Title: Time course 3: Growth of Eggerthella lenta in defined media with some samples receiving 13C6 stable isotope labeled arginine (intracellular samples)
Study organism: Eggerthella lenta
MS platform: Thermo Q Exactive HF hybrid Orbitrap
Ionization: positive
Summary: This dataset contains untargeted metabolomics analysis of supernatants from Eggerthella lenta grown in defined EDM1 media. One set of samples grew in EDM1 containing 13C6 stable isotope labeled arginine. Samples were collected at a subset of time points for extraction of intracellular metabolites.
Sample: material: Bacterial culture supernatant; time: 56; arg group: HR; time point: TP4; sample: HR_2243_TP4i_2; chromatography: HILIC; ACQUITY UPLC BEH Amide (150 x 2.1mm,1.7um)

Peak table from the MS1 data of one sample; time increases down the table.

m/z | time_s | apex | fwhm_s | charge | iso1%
244.8671 | 62 | 5.3e5 | 3 | - | -
313.1447 | 62 | 3.4e5 | 3 | - | -
291.8849 | 63 | 7.4e5 | 4 | - | -
464.7229 | 63 | 7.0e5 | 3 | - | -
138.0916 | 63 | 5.9e5 | 4 | - | -
302.1967 | 63 | 5.6e5 | 2 | - | -
112.9560 | 63 | 5.6e5 | 14 | - | -
114.9564 | 63 | 5.5e5 | 4 | - | -
96.9611 | 63 | 4.7e5 | 4 | - | -
272.2588 | 63 | 4.6e5 | 3 | - | -
98.9694 | 63 | 4.6e5 | 8 | - | -
96.9720 | 63 | 4.5e5 | 16 | - | -
182.9623 | 63 | 4.4e5 | 4 | - | -
348.2387 | 63 | 3.9e5 | 4 | - | -
405.8248 | 63 | 3.4e5 | 3 | - | -
390.7978 | 63 | 3.1e5 | 3 | - | -
100.9569 | 63 | 3.1e5 | 7 | - | -
141.9901 | 63 | 3.0e5 | 6 | - | -
288.1813 | 63 | 3.0e5 | 3 | - | -
316.7973 | 63 | 3.0e5 | 3 | - | -
536.7281 | 63 | 2.7e5 | 3 | - | -
357.8241 | 63 | 2.6e5 | 3 | - | -
314.0148 | 63 | 2.6e5 | 9 | - | -
130.9667 | 63 | 2.4e5 | 14 | - | -
505.7499 | 63 | 2.2e5 | 3 | - | -
154.9672 | 63 | 1.8e5 | 3 | - | -
155.9745 | 63 | 1.7e5 | 8 | - | -
107.0704 | 64 | 7.1e5 | 2 | - | -
214.1481 | 64 | 7.0e5 | 7 | - | -
142.9914 | 64 | 7.0e5 | 27 | - | -
180.1597 | 64 | 7.0e5 | 2 | - | -
108.0578 | 64 | 6.8e5 | 2 | - | -
135.0806 | 64 | 6.7e5 | 3 | - | -
368.3163 | 64 | 5.7e5 | 3 | - | -
108.0602 | 64 | 5.1e5 | 2 | - | -
116.9721 | 64 | 5.0e5 | 7 | - | -
107.0857 | 64 | 4.6e5 | 3 | - | -
242.2121 | 64 | 4.1e5 | 3 | - | -
182.9931 | 64 | 3.9e5 | 15 | - | -
301.2856 | 64 | 3.9e5 | 2 | - | -
366.7987 | 64 | 3.3e5 | 3 | - | -
214.9728 | 64 | 3.2e5 | 3 | - | -
394.7937 | 64 | 2.2e5 | 3 | - | -
141.9522 | 64 | 5.9e5 | 8 | - | -
130.1229 | 64 | 5.1e5 | 3 | - | -
211.1697 | 64 | 4.9e5 | 3 | - | -
199.1336 | 64 | 4.4e5 | 3 | - | -
193.1591 | 64 | 4.2e5 | 2 | - | -
285.2541 | 64 | 4.0e5 | 3 | - | -
350.3061 | 64 | 3.6e5 | 4 | - | -
105.0449 | 64 | 3.5e5 | 9 | - | -
175.1485 | 64 | 3.1e5 | 3 | - | -
672.5272 | 65 | 6.9e5 | 2 | - | -
105.0700 | 65 | 4.3e5 | 4 | - | -
113.0599 | 65 | 3.1e5 | 6 | - | -
88.9322 | 65 | 2.7e5 | 23 | - | -
187.1268 | 65 | 2.1e5 | 348 | - | -
100.5102 | 65 | 2.0e5 | 9 | - | -
139.9986 | 65 | 1.9e5 | 3 | - | -
197.1540 | 65 | 1.7e5 | 3 | - | -
141.9501 | 65 | 3.1e5 | 11 | - | -
89.9400 | 65 | 2.3e5 | 14 | - | -
182.9729 | 65 | 2.2e5 | 11 | - | -
144.9571 | 65 | 1.9e5 | 8 | - | -
616.4649 | 66 | 7.4e5 | 2 | - | -
309.2276 | 66 | 7.3e5 | 2 | - | -
688.5217 | 66 | 7.1e5 | 2 | - | -
746.5640 | 66 | 6.8e5 | 2 | - | -
220.1332 | 66 | 1.7e5 | 6 | - | -
115.0756 | 66 | 5.6e5 | 2 | - | -
258.2067 | 66 | 5.2e5 | 3 | - | -
431.3840 | 66 | 5.1e5 | 2 | - | -
427.3148 | 66 | 5.1e5 | 2 | - | -
449.3276 | 66 | 4.8e5 | 2 | - | -
155.1070 | 66 | 4.4e5 | 2 | - | -
414.3578 | 66 | 4.3e5 | 2 | - | -
254.2118 | 66 | 4.2e5 | 3 | - | -
117.0912 | 66 | 4.1e5 | 2 | - | -
441.3301 | 66 | 3.9e5 | 2 | - | -
274.2016 | 66 | 3.9e5 | 5 | - | -
211.1334 | 66 | 3.9e5 | 3 | - | -
364.2338 | 66 | 3.8e5 | 2 | - | -
137.0964 | 66 | 3.6e5 | 3 | - | -
99.0806 | 66 | 3.5e5 | 5 | - | -
471.3403 | 66 | 3.5e5 | 2 | - | -
111.0807 | 66 | 3.4e5 | 2 | - | -
101.0599 | 66 | 3.3e5 | 6 | - | -
141.0913 | 66 | 3.2e5 | 3 | - | -
224.1285 | 66 | 3.2e5 | 4 | - | -
229.1441 | 66 | 3.0e5 | 3 | - | -
228.1603 | 66 | 3.0e5 | 3 | - | -
139.1121 | 66 | 2.7e5 | 5 | - | -
209.1541 | 66 | 2.7e5 | 3 | - | -
410.2755 | 66 | 2.4e5 | 2 | - | -
174.1130 | 66 | 2.0e5 | 3 | - | -
141.9474 | 66 | 1.5e5 | 4 | - | -
342.3373 | 67 | 7.3e5 | 2 | - | -
448.2337 | 67 | 7.2e5 | 2 | - | -
124.0871 | 67 | 7.1e5 | 201 | - | -
430.3894 | 67 | 6.2e5 | 2 | - | -
316.3213 | 67 | 6.1e5 | 2 | - | -
370.3684 | 67 | 5.8e5 | 2 | - | -
130.1593 | 67 | 5.4e5 | 3 | - | -
210.1708 | 67 | 5.2e5 | 2 | - | -
453.3698 | 67 | 5.2e5 | 2 | 1 | 34
99.5124 | 67 | 4.9e5 | 6 | - | -
384.3477 | 67 | 4.5e5 | 2 | - | -
270.3161 | 67 | 4.5e5 | 2 | - | -
111.0204 | 67 | 4.4e5 | 3 | - | -
97.5145 | 67 | 4.3e5 | 2 | - | -
111.9685 | 67 | 4.1e5 | 24 | - | -
73.0650 | 67 | 4.0e5 | 3 | - | -
99.0138 | 67 | 3.9e5 | 2 | - | -
228.2687 | 67 | 3.9e5 | 2 | - | -
346.2955 | 67 | 3.9e5 | 2 | - | -
313.3218 | 67 | 3.6e5 | 2 | - | -
163.9909 | 67 | 3.2e5 | 3 | - | -
339.1375 | 67 | 2.8e5 | 2 | - | -
84.0809 | 67 | 2.8e5 | 14 | - | -
87.0042 | 67 | 2.8e5 | 6 | - | -
208.1701 | 67 | 2.8e5 | 2 | - | -
112.0759 | 67 | 2.8e5 | 8 | - | -
95.0493 | 67 | 2.7e5 | 10 | - | -
184.5400 | 67 | 2.4e5 | 4 | - | -
210.0589 | 68 | 7.1e5 | 7 | - | -
114.0551 | 68 | 5.4e5 | 8 | - | -
275.2332 | 68 | 5.0e5 | 1 | - | -
184.1337 | 68 | 4.8e5 | 4 | - | -
221.1747 | 68 | 4.8e5 | 3 | - | -
154.9904 | 68 | 4.5e5 | 2 | - | -
137.0002 | 68 | 4.5e5 | 24 | - | -
288.2902 | 68 | 4.4e5 | 4 | - | -
111.0442 | 68 | 3.4e5 | 2 | - | -
185.9837 | 68 | 2.5e5 | 23 | - | -
274.2744 | 68 | 1.9e5 | 5 | - | -
181.0263 | 68 | 6.5e5 | 2 | - | -
182.1177 | 68 | 3.3e5 | 4 | - | -
128.0708 | 68 | 2.8e5 | 10 | - | -
166.0979 | 68 | 2.2e5 | 4 | - | -
144.9770 | 68 | 1.9e5 | 12 | - | -
178.1594 | 68 | 1.9e5 | 2 | - | -
237.1603 | 68 | 1.5e5 | 2 | - | -
146.0814 | 68 | 1.4e5 | 5 | - | -
210.1487 | 68 | 1.1e5 | 2 | - | -
318.9082 | 68 | 1.1e5 | 10 | - | -
223.1547 | 68 | 3.9e5 | 4 | - | -
192.1383 | 68 | 3.1e5 | 37 | - | -
130.0865 | 68 | 2.9e5 | 7 | - | -
170.0272 | 68 | 2.0e5 | 9 | - | -
94.0653 | 68 | 1.4e5 | 5 | - | -
159.0268 | 68 | 8.3e4 | 8 | - | -
84.0446 | 68 | 7.4e4 | 3 | - | -
125.0712 | 69 | 2.4e5 | 9 | - | -
226.2168 | 69 | 2.4e5 | 148 | - | -
147.9776 | 69 | 1.2e5 | 10 | - | -
98.0714 | 69 | 9.5e4 | 11 | - | -
144.9501 | 69 | 8.0e4 | 18 | - | -
195.1574 | 70 | 3.9e5 | 337 | - | -
141.9673 | 70 | 3.2e5 | 12 | - | -
224.2009 | 70 | 2.5e5 | 205 | - | -
355.8766 | 70 | 5.8e5 | 5 | - | -
198.1493 | 70 | 3.8e5 | 3 | - | -
188.9791 | 70 | 3.7e5 | 23 | - | -
216.1599 | 70 | 3.4e5 | 3 | - | -
115.0867 | 70 | 3.2e5 | 15 | - | -
120.0810 | 70 | 3.1e5 | 37 | - | -
252.9730 | 70 | 2.3e5 | 4 | - | -
148.1334 | 70 | 2.2e5 | 4 | - | -
501.8069 | 70 | 2.1e5 | 4 | - | -
373.8873 | 70 | 2.0e5 | 4 | - | -
464.8906 | 70 | 2.0e5 | 3 | - | -
196.1557 | 70 | 1.6e5 | 4 | - | -
314.8503 | 70 | 1.6e5 | 5 | - | -
183.0012 | 70 | 1.5e5 | 4 | - | -
146.9873 | 70 | 1.3e5 | 3 | - | -
113.0711 | 70 | 1.2e5 | 5 | - | -
261.2178 | 70 | 1.0e5 | 2 | - | -
288.1988 | 70 | 8.6e4 | 7 | - | -
117.1024 | 70 | 8.6e4 | 3 | - | -
196.1878 | 70 | 8.5e4 | 3 | - | -
182.1540 | 70 | 7.8e4 | 2 | - | -
293.8829 | 70 | 7.1e4 | 4 | - | -
214.1092 | 71 | 7.5e5 | 10 | - | -
394.9078 | 71 | 2.0e5 | 4 | - | -
291.9992 | 71 | 1.4e5 | 2 | - | -
182.9397 | 71 | 1.3e5 | 18 | - | -
160.9697 | 71 | 1.3e5 | 12 | - | -
233.9151 | 71 | 1.3e5 | 7 | - | -
353.8813 | 71 | 8.4e4 | 3 | - | -
218.1538 | 71 | 7.0e4 | 6 | - | -
224.0125 | 71 | 3.4e5 | 18 | - | -
139.9989 | 71 | 2.6e5 | 20 | - | -
306.9018 | 71 | 2.1e5 | 8 | - | -
235.0264 | 71 | 1.5e5 | 8 | - | -
183.0304 | 71 | 1.4e5 | 16 | - | -
363.7898 | 71 | 1.1e5 | 2 | - | -
304.9028 | 71 | 1.0e5 | 9 | - | -
200.1918 | 71 | 1.0e5 | 6 | - | -
70.9420 | 71 | 8.5e4 | 8 | - | -
297.9179 | 71 | 7.2e4 | 4 | - | -
